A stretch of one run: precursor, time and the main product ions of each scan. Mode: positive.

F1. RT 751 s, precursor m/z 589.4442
strong (>30%): 589.4411
medium (5-30%): 309.1298
weak (<5%): 310.1331

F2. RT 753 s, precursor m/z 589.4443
strong (>30%): 589.4412
medium (5-30%): 309.1299
weak (<5%): 351.2140

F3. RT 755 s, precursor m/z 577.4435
strong (>30%): 577.4420
medium (5-30%): 297.1300
weak (<5%): 298.1336 320.2247 405.2241

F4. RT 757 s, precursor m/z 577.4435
strong (>30%): 577.4418
medium (5-30%): 297.1299
weak (<5%): 298.1336 405.2231

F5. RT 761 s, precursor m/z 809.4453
strong (>30%): 555.2180 581.2335 809.4403
medium (5-30%): 270.9844 273.1789 299.1945 329.0263 556.2228

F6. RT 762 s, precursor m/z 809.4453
strong (>30%): 555.2188 581.2345 809.4413
medium (5-30%): 270.9852 273.1791 288.9947 299.1955 329.0267 556.2263

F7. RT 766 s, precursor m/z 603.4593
strong (>30%): 603.4576
medium (5-30%): 323.1455
weak (<5%): 324.1494

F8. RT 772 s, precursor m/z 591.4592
strong (>30%): 591.4575
medium (5-30%): 311.1455
weak (<5%): 312.1490

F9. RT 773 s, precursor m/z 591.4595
strong (>30%): 591.4576
medium (5-30%): 311.1457
weak (<5%): 312.1488

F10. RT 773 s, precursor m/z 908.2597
strong (>30%): 167.0549 225.0421 239.0939 299.0603 355.0681 356.0685 357.0648 359.0267 360.0281 361.0247
medium (5-30%): 91.0569 149.0448 169.0518 221.0840 222.0853 226.0435 227.0223 240.0944 241.0932 268.9778 281.0502 285.0089 286.0109 300.0602 301.0579 303.0195 341.1765 344.9776 373.0785 415.0342 418.9942 420.9926 696.7687
weak (<5%): 168.1420 313.1141 375.0764

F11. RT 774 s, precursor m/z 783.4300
strong (>30%): 555.2189 783.4270
medium (5-30%): 270.9851 273.1788

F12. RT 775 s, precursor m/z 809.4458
strong (>30%): 555.2190 581.2345 809.4407
medium (5-30%): 270.9845 273.1777 299.1944 329.0278

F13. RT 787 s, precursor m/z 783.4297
strong (>30%): 555.2190 783.4265
medium (5-30%): 270.9851 273.1786 329.0264

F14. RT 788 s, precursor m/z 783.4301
strong (>30%): 555.2190 783.4269
medium (5-30%): 270.9856 273.1797 329.0263

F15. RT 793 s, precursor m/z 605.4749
strong (>30%): 605.4747
medium (5-30%): 325.1609
weak (<5%): 326.1644

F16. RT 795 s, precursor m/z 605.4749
strong (>30%): 605.4738
medium (5-30%): 325.1610
weak (<5%): 326.1644

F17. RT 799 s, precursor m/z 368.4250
strong (>30%): 368.3871 368.4248
medium (5-30%): 368.1093

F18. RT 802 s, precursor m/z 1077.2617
strong (>30%): 1077.2537
medium (5-30%): 58.9874 104.1365 108.9322 111.1162 127.8402 133.1030 137.0554 141.8933 270.3202 318.2525 341.7239 347.8728 598.9231 605.5555 773.5029

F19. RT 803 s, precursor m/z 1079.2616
strong (>30%): 1079.2560
medium (5-30%): 74.8876 127.8361 176.9095 192.8601 249.0677 288.7224 347.0475 449.0797 484.6693 654.6230 663.6921 699.7722 722.7002 783.4061 826.3633 970.8344
weak (<5%): 69.8916 283.6909

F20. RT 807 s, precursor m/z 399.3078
strong (>30%): 399.3067
weak (<5%): 136.1120 199.0719

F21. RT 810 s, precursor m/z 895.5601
strong (>30%): 539.2392 540.2426 541.2455

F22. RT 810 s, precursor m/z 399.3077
strong (>30%): 399.3065
weak (<5%): 384.1357

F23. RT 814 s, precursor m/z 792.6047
strong (>30%): 537.3106 607.3887
medium (5-30%): 467.2320 677.4677

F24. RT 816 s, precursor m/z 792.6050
strong (>30%): 537.3102 607.3881
medium (5-30%): 467.2322 677.4666

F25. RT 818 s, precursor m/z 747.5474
strong (>30%): 467.2323 537.3102
medium (5-30%): 397.1542 607.3887

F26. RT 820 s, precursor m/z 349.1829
strong (>30%): 349.1826
medium (5-30%): 349.0611
weak (<5%): 348.0536

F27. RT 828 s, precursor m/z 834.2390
strong (>30%): 167.0548 225.0419 239.0940 299.0606 300.0618 301.0581 355.0683 356.0689 357.0666 359.0267 361.0253
medium (5-30%): 91.0568 149.0440 168.0540 169.0520 221.0835 227.0198 227.0395 240.0949 241.0916 268.9776 281.0497 285.0074 286.0085 303.0193 305.0157 344.9752 345.9748 346.9727 360.0267 373.0774 374.0755 415.0328 417.0285 419.9901 420.9903

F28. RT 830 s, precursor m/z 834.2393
strong (>30%): 167.0547 225.0423 239.0939 299.0604 300.0613 301.0581 355.0681 356.0692 357.0665 359.0267 361.0244
medium (5-30%): 91.0568 149.0444 168.0545 169.0520 221.0822 226.0409 227.0212 227.0361 240.0942 241.0907 268.9779 281.0519 285.0086 286.0088 303.0190 344.9747 346.9734 360.0280 373.0796 374.0796 375.0756 415.0346 416.0348 417.0341 420.9892

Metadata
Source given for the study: environmental samples
MS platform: LTQ Orbitrap Elite
Latitude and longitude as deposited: 32.87 N, 117.26 W
Extract: PPL solid-phase extraction
Setting: surf zone
Material: seawater or river water
Method: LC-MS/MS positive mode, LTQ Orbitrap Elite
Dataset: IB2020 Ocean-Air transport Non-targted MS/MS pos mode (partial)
